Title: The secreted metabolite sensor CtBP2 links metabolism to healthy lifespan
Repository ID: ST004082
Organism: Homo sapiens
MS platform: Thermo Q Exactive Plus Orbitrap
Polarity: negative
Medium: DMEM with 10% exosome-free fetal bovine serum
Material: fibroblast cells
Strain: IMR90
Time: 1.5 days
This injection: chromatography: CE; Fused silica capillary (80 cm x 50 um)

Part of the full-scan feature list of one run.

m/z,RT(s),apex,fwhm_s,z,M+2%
108.996,586,3.1e4,4,-,-
176.936,587,3.2e4,3,-,-
380.543,587,1.6e4,5,-,-
73.029,587,1.6e4,27,-,-
762.095,587,5.4e3,4,-,-
326.988,587,4.7e3,8,-,-
76.970,589,1.7e4,3,-,-
684.830,589,5.5e3,20,-,-
174.947,589,3.5e4,7,-,-
176.936,589,3.4e4,5,-,-
229.012,590,1.0e4,7,-,-
601.008,591,5.4e3,5,1,-
402.994,591,1.1e5,4,1,4
323.028,591,3.2e4,4,1,-
359.989,591,2.6e4,4,-,-
774.981,591,2.4e4,4,1,6
113.024,591,1.1e4,4,-,-
289.010,592,2.7e5,4,1,-
289.511,592,4.3e4,4,2,-
677.003,592,4.2e4,5,1,8
200.994,592,3.7e4,5,-,-
192.337,592,1.3e4,4,-,-
175.025,592,1.2e4,4,-,-
872.958,592,8.3e3,4,1,-
267.507,592,6.4e3,4,2,-
970.935,592,6.1e3,4,-,-
75.561,594,1.8e4,7,-,-
154.947,594,4.9e3,25,-,-
292.914,594,4.7e3,17,-,-
108.996,594,3.9e4,6,-,-
390.900,595,7.0e4,24,-,-
94.981,595,4.9e4,10,-,-
219.062,595,1.7e4,4,1,10
586.854,595,2.1e4,21,-,-
253.050,595,1.1e4,4,-,-
608.836,596,6.9e3,13,-,-
254.913,596,5.7e3,16,-,-
512.822,596,2.3e4,22,-,-
352.890,596,5.3e3,15,-,-
296.044,596,4.6e3,5,-,-
186.113,597,7.9e3,5,-,-
292.923,597,1.3e5,26,-,-
230.103,597,4.3e4,4,1,-
176.936,598,3.9e4,7,-,-
108.996,598,3.6e4,4,-,-
76.970,598,1.8e4,12,-,-
328.080,598,7.9e3,5,-,-
174.947,598,4.0e4,30,-,-
236.902,598,1.2e4,16,-,-
488.877,599,3.2e4,23,-,-
610.799,599,3.0e4,15,-,-
423.161,599,4.7e3,16,-,-
432.856,599,9.8e3,13,-,-
314.905,599,6.4e3,24,-,-
334.879,600,1.6e4,16,-,-
216.928,600,9.1e3,25,-,-
342.516,600,8.4e3,5,-,-
412.882,600,7.8e3,22,-,-
414.845,600,7.7e3,13,-,-
94.981,600,4.8e4,2,-,-
194.937,600,9.9e3,16,-,-
510.858,601,7.7e3,14,-,-
201.017,601,5.9e3,4,-,-
158.925,601,9.1e3,7,-,-
409.145,601,4.8e3,19,-,-
96.960,602,2.7e4,3,-,-
261.073,603,3.0e4,5,1,-
181.072,603,1.5e4,38,-,-
359.049,603,4.9e3,6,-,-
241.093,603,4.4e3,39,-,-
371.538,603,1.2e5,5,2,-
744.083,603,4.6e4,5,1,8
94.981,603,4.0e4,4,-,-
842.062,603,1.0e4,5,1,-
194.946,605,2.5e5,144,-,-
76.970,605,1.8e4,9,-,-
98.974,605,8.1e3,21,-,-
80.963,606,5.1e3,41,-,-
913.890,607,1.0e4,9,1,-
522.004,607,5.2e3,3,-,-
815.914,608,2.8e4,8,1,-
864.903,608,1.0e4,7,-,-
320.461,608,7.4e3,9,2,-
362.050,609,1.9e4,7,1,-
669.449,609,9.8e3,6,-,-
543.965,609,1.3e4,7,-,-
301.483,609,8.8e3,8,-,-
1028.421,609,6.7e3,4,-,-
881.957,609,6.5e3,4,2,-
832.967,609,6.2e3,4,2,-
719.940,609,4.8e3,8,-,-
260.488,610,2.2e5,6,1,-
668.948,610,3.2e4,6,1,-
220.505,610,3.2e4,7,2,-
570.971,610,2.2e4,5,1,-
832.466,610,1.8e4,5,1,-
766.925,610,1.7e4,6,1,-
783.478,610,1.6e4,3,-,-
881.456,610,1.5e4,4,1,-
620.461,610,1.3e4,5,-,-
641.941,610,1.1e4,7,-,-
930.444,610,9.4e3,4,1,-
443.014,610,9.1e3,6,-,-
783.980,610,6.7e3,4,-,-
271.472,610,6.6e3,7,-,-
979.433,610,6.2e3,5,1,-
767.427,610,4.8e3,6,2,-
260.989,610,2.4e4,7,2,-
571.473,610,5.2e3,6,2,-
717.936,611,1.0e5,8,1,-
718.437,611,6.2e3,7,-,-
463.986,611,5.5e3,7,-,-
322.044,611,2.2e4,4,-,-
522.005,611,6.5e3,3,-,-
608.962,611,5.0e3,4,-,-
739.918,611,4.6e3,7,-,-
402.010,612,1.5e5,4,1,2
499.987,612,2.8e4,4,1,-
597.964,612,1.5e4,5,1,-
200.502,612,1.3e4,5,2,-
76.970,613,1.7e4,6,-,-
96.960,613,1.4e4,3,-,-
695.941,613,5.2e3,5,-,-
94.980,614,4.0e4,4,-,-
412.882,614,6.4e3,7,-,-
409.145,614,5.0e3,9,-,-
75.561,614,1.8e4,31,-,-
608.836,614,4.6e3,6,-,-
390.900,615,6.5e4,8,-,-
610.799,615,2.9e4,6,-,-
512.822,615,2.4e4,6,-,-
586.854,615,1.7e4,6,-,-
334.879,615,1.4e4,7,-,-
257.078,615,1.1e4,5,1,-
432.856,615,7.9e3,7,-,-
414.845,615,6.1e3,7,-,-
684.830,615,4.5e3,5,-,-
94.981,615,4.6e4,6,-,-
176.936,615,3.6e4,10,-,-
488.877,615,3.1e4,6,-,-
352.890,615,4.9e3,9,-,-
236.902,616,1.1e4,8,-,-
314.905,616,7.1e3,6,-,-
108.996,617,3.3e4,3,-,-
510.858,617,5.8e3,7,-,-
194.988,618,5.6e3,43,-,-
124.991,618,4.6e3,5,-,-
500.971,620,8.3e4,5,1,3
598.948,620,5.4e4,4,1,4
200.994,620,3.8e4,3,-,-
323.028,620,3.4e4,5,1,-
359.989,620,1.1e4,5,1,-
897.896,620,8.5e3,6,-,-
848.908,620,5.5e3,5,-,-
263.475,620,5.8e3,2,-,-
108.996,621,3.1e4,10,-,-
799.919,621,3.0e4,7,1,6
158.925,621,1.4e4,15,-,-
909.991,621,6.8e3,5,-,-
201.495,621,5.1e3,5,-,-
702.945,623,1.9e4,8,1,-
750.931,623,1.0e4,6,-,-
1004.429,623,8.8e3,8,2,-
77.996,623,5.6e3,8,-,-
158.924,623,2.8e4,4,-,-
723.923,623,6.8e3,12,-,-
134.047,624,6.5e3,5,-,-
906.953,625,2.1e4,7,2,-
625.947,625,1.6e4,11,-,-
271.464,625,5.9e3,5,-,-
280.983,625,5.3e3,45,-,-
158.924,625,4.4e4,3,-,-
605.969,625,4.4e4,8,-,-
516.972,625,2.1e4,7,2,-
426.010,625,1.7e4,6,-,-
683.018,625,1.1e4,7,-,-
505.957,625,1.1e4,5,-,-
112.556,625,1.0e4,3,-,-
312.463,625,8.6e3,12,-,-
506.105,625,8.4e3,8,-,-
505.949,625,7.2e3,6,-,-
489.993,625,7.1e3,7,-,-
158.921,625,7.1e3,6,-,-
868.953,625,7.0e3,5,-,-
956.443,625,5.5e3,8,-,-
252.992,626,2.4e5,6,2,-
216.087,626,5.1e4,4,1,-
505.973,626,5.1e4,5,-,-
527.970,626,3.2e4,8,1,-
858.466,626,2.8e4,6,-,-
760.489,626,1.2e4,5,-,-
809.978,626,1.1e4,6,-,-
172.098,626,8.9e3,4,-,-
238.891,626,5.4e3,7,-,-
128.035,626,4.6e3,7,-,-
506.008,626,4.0e4,5,-,-
252.989,626,3.8e4,5,1,-
565.961,626,9.8e3,7,-,-
587.978,626,9.0e3,9,-,-
166.066,626,5.8e3,33,-,-
71.907,626,4.4e3,6,-,-
759.988,627,3.4e4,4,-,-
770.473,627,1.6e4,5,2,-
106.507,627,8.7e3,6,-,-
1023.973,627,7.7e3,5,-,-
392.903,627,6.8e3,8,-,-
583.965,627,6.1e3,5,-,-
606.973,627,5.4e3,8,-,-
763.527,627,4.9e3,5,-,-
917.441,627,4.4e3,7,-,-
1013.486,627,8.5e4,4,2,-
112.556,627,1.4e4,3,-,-
263.475,627,1.3e4,6,2,-
573.950,627,5.5e3,6,-,-
808.474,628,2.2e5,5,1,-
857.463,628,1.6e5,6,-,-
604.969,628,1.1e5,8,-,-
808.975,628,8.6e4,5,-,-
759.486,628,8.1e4,5,-,-
682.014,628,7.2e4,8,-,-
857.965,628,6.2e4,6,1,-
427.019,628,4.8e4,6,-,-
126.499,628,1.6e4,6,-,-
300.484,628,1.3e4,4,-,-
134.047,628,1.1e4,2,-,-
252.499,628,9.9e3,5,-,-
524.961,628,9.7e3,6,-,-
408.005,628,8.5e3,4,-,-
89.833,628,8.2e3,4,-,-
819.964,628,6.3e3,5,-,-
717.990,628,6.2e3,5,-,-
252.481,628,5.9e3,5,-,-
95.276,628,5.9e3,6,-,-
906.452,628,7.0e4,7,-,-
819.463,628,1.7e4,6,-,-
293.486,628,1.2e4,8,-,-
868.454,628,7.6e3,7,-,-
301.474,628,6.6e3,3,-,-
603.939,628,5.7e3,2,-,-
543.944,628,5.1e3,9,-,-
955.441,629,2.2e4,9,2,-
701.941,630,1.7e5,12,-,-
799.919,630,3.7e4,3,1,-
750.931,630,7.5e3,2,-,-
77.996,630,6.5e3,2,-,-
897.896,630,9.3e3,3,-,-
75.561,631,1.8e4,2,-,-
305.045,632,5.6e4,5,-,-
254.913,633,7.0e3,17,-,-
247.057,633,4.8e3,4,-,-
199.001,633,1.5e4,4,-,-
500.998,633,1.2e4,4,1,-
296.978,633,8.6e3,4,-,-
403.021,633,7.3e3,4,1,-
108.996,634,3.7e4,7,-,-
306.048,634,7.5e3,6,-,-
394.955,634,7.3e3,4,-,-
94.981,634,4.7e4,9,-,-
314.905,634,7.5e3,16,-,-
76.970,635,1.9e4,7,-,-
412.882,635,7.7e3,17,-,-
178.973,635,5.0e3,16,-,-
141.017,636,1.4e4,29,-,-
98.974,636,7.2e3,16,-,-
80.964,636,4.7e3,3,-,-
390.900,637,7.1e4,22,1,-
610.799,637,3.4e4,16,-,-
75.562,637,1.8e4,6,-,-
334.879,637,1.8e4,16,-,-
236.903,637,1.2e4,17,-,-
414.845,637,7.8e3,16,-,-
108.996,638,3.6e4,3,-,-
586.854,638,2.0e4,16,-,-
488.877,638,3.5e4,16,-,-
133.992,638,1.1e4,4,-,-
432.856,638,1.0e4,16,-,-
231.968,638,6.0e3,4,-,-
608.836,638,5.1e3,18,-,-
510.859,639,7.0e3,16,-,-
601.949,639,8.2e3,5,1,-
300.471,640,9.2e3,5,-,-
311.456,640,6.3e3,5,2,-
512.822,640,2.4e4,16,1,6
292.923,641,1.4e5,22,-,-
176.936,641,3.8e4,14,-,-
194.946,641,2.7e5,24,-,-
94.981,641,5.6e4,5,-,-
174.947,641,4.2e4,15,-,-
108.996,641,3.7e4,13,-,-
76.970,641,1.9e4,7,-,-
216.928,641,1.0e4,22,-,-
98.974,641,7.5e3,11,-,-
196.951,641,5.1e3,23,-,-
480.982,642,2.0e4,6,1,-
401.015,642,8.4e3,5,1,-
75.562,643,1.9e4,7,-,-
578.958,643,9.1e3,4,-,-
352.890,643,6.1e3,17,-,-
555.994,643,5.3e3,3,-,-
524.992,644,6.0e3,4,-,-
423.161,644,5.1e3,19,-,-
231.062,645,4.4e4,5,-,-
329.039,645,7.5e3,4,-,-
154.947,645,5.7e3,24,-,-
427.016,645,5.2e3,5,-,-
76.970,645,1.7e4,3,-,-
75.562,646,1.9e4,6,-,-
464.937,647,3.4e4,6,1,6
636.950,647,6.8e3,3,-,-
268.983,648,1.0e5,5,1,2
366.960,648,7.4e4,5,1,2
343.020,648,3.8e4,3,1,-
440.997,648,2.0e4,4,-,-
562.913,648,1.7e4,5,1,-
538.973,648,1.1e4,4,-,-
684.832,648,6.4e3,19,-,-
660.890,648,8.3e3,5,-,-
232.065,648,5.1e3,12,-,-
290.965,648,5.1e3,5,-,-
782.813,648,4.4e3,5,-,-
253.050,649,7.6e3,4,-,-
243.062,649,5.5e3,5,-,-
94.981,650,4.6e4,7,-,-
775.908,651,9.7e3,4,-,-
76.970,651,1.7e4,10,-,-
677.931,652,4.0e4,4,1,5
683.931,652,9.9e3,5,-,-
699.912,652,9.2e3,3,-,-
601.935,652,1.7e4,3,-,-
579.954,653,1.1e5,6,1,5
503.959,653,4.7e4,4,1,3
505.988,653,2.6e4,7,1,-
130.062,653,1.8e4,2,-,-
303.458,653,1.3e4,7,-,-
696.462,653,6.0e3,3,-,-
88.040,653,6.4e4,2,-,-
292.474,653,5.1e4,7,-,-
585.954,653,4.1e4,6,1,5
790.990,653,2.8e4,7,1,-
218.067,653,2.2e4,6,1,-
685.471,653,9.1e3,4,-,-
888.967,653,8.9e3,3,-,-
796.991,653,7.0e3,5,-,-
812.972,653,6.8e3,4,-,-
292.975,653,6.4e3,6,-,-
801.980,653,6.1e3,4,-,-
734.459,653,6.1e3,3,-,-
647.474,653,5.8e3,4,-,-
192.018,654,3.4e4,3,-,-
120.981,654,9.3e3,2,-,-
926.031,654,6.6e3,7,-,-
80.963,654,1.1e4,6,-,-
858.511,654,9.5e3,6,1,-
110.985,655,1.7e4,6,-,-
636.483,655,1.7e4,4,-,-
1002.026,655,7.4e3,5,1,-
70.235,655,6.8e3,2,-,-
102.970,655,6.6e3,5,-,-
964.029,655,5.1e3,5,-,-
240.485,655,2.5e5,6,1,-
176.936,655,5.4e4,9,-,-
655.015,655,3.1e4,5,1,-
817.062,655,2.7e4,4,1,-
675.002,655,1.8e4,6,-,-
158.925,655,1.6e4,12,-,-
866.052,655,1.6e4,4,1,-
742.000,655,1.4e4,5,2,-
655.517,655,1.0e4,4,2,-
232.010,655,8.3e3,7,-,-
761.035,655,8.3e3,4,-,-
866.553,655,7.6e3,4,2,-
1028.099,655,7.5e3,3,-,-
693.514,655,7.4e3,3,-,-
598.485,655,5.8e3,6,-,-
406.985,655,5.4e3,8,-,-
945.498,655,5.1e3,4,-,-
309.002,655,4.9e3,5,-,-
403.008,655,4.8e3,6,-,-
407.986,655,4.6e3,7,-,-
848.021,655,4.4e3,3,-,-
632.100,656,2.8e5,4,1,4
88.040,656,2.0e5,5,1,-
693.012,656,1.7e5,6,1,5
130.062,656,8.5e4,5,1,-
192.018,656,5.8e4,4,1,-
711.544,656,4.2e4,4,1,-
662.556,656,3.8e4,3,1,-
904.049,656,2.3e4,5,1,-
557.038,656,2.2e4,3,1,-
786.606,656,1.7e4,3,2,-
289.995,656,1.7e4,4,-,-
809.521,656,1.6e4,5,1,-
768.074,656,1.5e4,3,-,-
712.045,656,1.3e4,3,-,-
663.057,656,1.3e4,3,-,-
922.581,656,1.3e4,3,-,-
847.520,656,1.3e4,4,-,-
798.531,656,1.1e4,3,-,-
70.235,656,1.1e4,3,-,-
817.563,656,1.0e4,3,-,-
